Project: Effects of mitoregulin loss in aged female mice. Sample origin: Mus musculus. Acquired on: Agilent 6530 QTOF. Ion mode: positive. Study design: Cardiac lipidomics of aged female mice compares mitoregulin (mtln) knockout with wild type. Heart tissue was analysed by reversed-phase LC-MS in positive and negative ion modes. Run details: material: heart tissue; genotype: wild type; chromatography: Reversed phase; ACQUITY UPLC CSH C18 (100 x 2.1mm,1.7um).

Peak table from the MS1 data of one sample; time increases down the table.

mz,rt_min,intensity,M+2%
1620.140,7.21,2.6e3,-
884.615,7.21,2.5e3,-
826.583,7.21,2.2e3,-
1635.154,7.21,1.8e3,-
1608.156,7.22,1.4e4,-
777.562,7.22,1.9e3,-
1000.698,7.22,1.7e3,-
827.607,7.23,2.0e3,-
828.549,7.24,5.4e3,-
603.535,7.24,4.8e3,-
1553.132,7.24,3.9e3,-
1506.061,7.25,3.3e3,-
610.404,7.25,2.3e3,-
509.504,7.27,2.7e3,-
376.298,7.27,1.8e3,-
567.911,7.28,1.4e4,-
995.603,7.28,1.4e4,54
450.431,7.28,1.2e4,6
659.493,7.28,9.8e3,-
1134.812,7.28,5.5e3,29
439.999,7.28,3.0e3,-
1317.975,7.28,2.1e3,46
547.396,7.28,1.6e3,-
788.548,7.29,1.9e4,-
1545.184,7.29,1.4e4,44
840.587,7.29,9.1e3,-
1626.161,7.29,7.6e3,-
1603.163,7.29,7.1e3,-
1511.164,7.29,2.8e3,-
857.583,7.29,2.3e3,-
775.585,7.30,1.9e4,19
1559.126,7.30,1.5e4,-
906.606,7.30,1.2e4,19
1571.189,7.30,6.2e3,-
1595.142,7.30,3.3e3,-
889.580,7.30,2.9e3,-
853.643,7.30,2.5e3,-
1643.171,7.30,2.3e3,-
1561.178,7.31,1.5e4,49
1519.146,7.31,1.0e4,49
1537.174,7.31,8.1e3,-
1617.158,7.31,7.2e3,-
1564.143,7.31,4.3e3,-
1482.062,7.31,2.0e3,54
1522.135,7.31,2.0e3,-
743.604,7.33,2.2e4,14
692.559,7.33,2.1e4,12
1536.093,7.33,3.4e3,-
1539.088,7.34,6.8e3,-
1469.112,7.34,1.6e3,43
1464.039,7.35,1.1e4,45
1513.064,7.35,2.4e3,-
837.074,7.35,1.6e3,-
1021.619,7.36,8.7e3,57
750.874,7.36,7.2e3,-
1518.047,7.36,6.9e3,-
730.549,7.36,3.2e3,-
607.508,7.36,1.6e3,-
750.748,7.37,1.9e4,-
849.645,7.37,1.2e4,21
1494.083,7.37,3.1e3,-
802.582,7.38,3.9e3,-
619.442,7.38,2.3e3,-
928.655,7.38,1.9e3,-
1526.063,7.40,2.6e4,47
605.317,7.40,1.7e4,9
1520.087,7.40,3.8e3,-
1563.118,7.40,3.5e3,-
1544.100,7.41,1.2e4,-
865.651,7.41,1.1e4,21
1490.061,7.41,7.0e3,52
517.887,7.41,6.0e3,-
1034.763,7.41,5.9e3,25
433.330,7.41,3.2e3,-
475.379,7.41,1.9e3,-
396.420,7.43,9.4e3,-
1209.784,7.43,4.0e3,36
844.615,7.43,4.0e3,-
800.552,7.43,3.8e3,-
1564.107,7.43,3.6e3,-
242.284,7.43,1.7e3,-
1019.705,7.43,1.6e3,-
1570.109,7.44,1.1e4,55
483.525,7.44,2.9e3,-
497.540,7.44,2.4e3,-
468.666,7.44,1.6e3,-
1517.090,7.46,9.4e3,-
702.496,7.46,8.2e3,-
862.645,7.46,6.8e3,-
1597.136,7.46,2.4e3,-
1403.975,7.46,2.0e3,42
875.665,7.47,8.7e3,20
838.591,7.47,5.1e3,-
1581.113,7.47,5.0e3,-
647.460,7.47,3.3e3,-
256.175,7.47,2.9e3,-
415.212,7.47,2.0e3,-
1543.118,7.48,6.8e3,-
1192.801,7.48,3.0e3,-
131.162,7.48,2.9e3,-
391.285,7.48,2.8e3,-
432.244,7.48,1.9e3,-
134.117,7.49,6.4e3,-
522.598,7.49,5.5e3,-
1547.113,7.49,3.7e3,-
534.393,7.49,3.5e3,-
222.112,7.49,2.7e3,-
763.553,7.49,1.9e3,-
839.584,7.49,1.9e3,-
1519.110,7.49,1.9e3,-
118.086,7.50,1.1e4,-
195.122,7.50,9.6e3,-
239.148,7.50,8.6e3,-
288.290,7.50,6.5e3,-
828.559,7.50,4.9e3,-
300.201,7.50,4.9e3,-
801.084,7.50,4.6e3,-
151.096,7.50,3.4e3,-
186.058,7.50,3.4e3,-
316.321,7.50,3.3e3,-
344.228,7.50,2.6e3,-
338.341,7.50,1.8e3,-
224.127,7.51,6.1e3,-
1264.893,7.51,3.4e3,41
283.175,7.51,3.2e3,-
886.634,7.51,2.7e3,-
1278.910,7.51,2.5e3,-
194.117,7.51,2.5e3,-
826.578,7.53,3.5e3,-
658.531,7.53,1.9e3,-
672.545,7.53,1.7e3,-
711.567,7.54,8.7e3,-
872.557,7.54,7.8e3,-
1576.156,7.54,7.5e3,-
1599.132,7.54,2.2e3,-
1617.162,7.54,2.0e3,-
1628.195,7.55,2.3e4,60
1600.133,7.55,1.6e4,-
1602.160,7.55,1.5e4,36
821.622,7.55,1.4e4,-
1690.172,7.55,9.5e3,66
1606.172,7.55,9.2e3,-
845.595,7.55,8.4e3,-
1640.168,7.55,7.4e3,74
954.605,7.55,5.8e3,-
1638.172,7.55,4.8e3,-
1618.168,7.55,4.4e3,-
935.720,7.55,4.1e3,-
1262.389,7.55,4.0e3,-
1624.142,7.55,2.9e3,-
1679.186,7.56,4.1e3,-
1654.199,7.56,3.0e3,-
1644.190,7.57,1.7e4,58
837.266,7.60,2.6e4,-
838.065,7.60,1.8e4,-
149.030,7.60,6.7e3,-
149.142,7.60,6.6e3,-
149.256,7.60,5.5e3,-
148.916,7.60,5.2e3,-
149.369,7.60,3.7e3,-
1565.197,7.63,2.3e4,51
1578.176,7.63,8.2e3,63
727.537,7.63,3.1e3,-
1694.203,7.64,1.0e4,71
754.543,7.67,1.7e4,-
1626.151,7.67,1.3e4,-
1458.084,7.67,3.1e3,-
859.595,7.67,2.7e3,-
979.609,7.68,4.2e3,53
1629.666,7.68,3.4e3,-
1465.164,7.68,3.3e3,-
1484.101,7.69,9.4e3,42
1590.139,7.69,5.4e3,-
796.077,7.69,2.8e3,-
1212.871,7.69,2.7e3,-
849.626,7.69,2.6e3,-
873.561,7.69,2.5e3,-
1213.375,7.69,2.0e3,-
921.701,7.69,1.8e3,-
756.551,7.70,1.7e4,-
1604.180,7.70,3.6e3,-
1500.091,7.70,1.9e3,-
1642.673,7.70,1.8e3,-
1654.175,7.70,1.7e3,-
1607.154,7.72,2.1e3,-
1613.155,7.72,1.9e3,-
1510.118,7.73,1.2e4,56
1616.157,7.73,6.9e3,-
718.574,7.73,5.1e3,-
1491.173,7.73,4.5e3,45
964.650,7.73,2.8e3,-
1225.880,7.73,2.2e3,-
1508.113,7.73,2.1e3,-
1504.155,7.73,2.0e3,-
809.087,7.74,4.5e3,-
800.593,7.74,3.9e3,-
830.569,7.74,3.4e3,-
1516.125,7.74,3.3e3,-
709.501,7.74,2.7e3,-
134.117,7.74,2.6e3,-
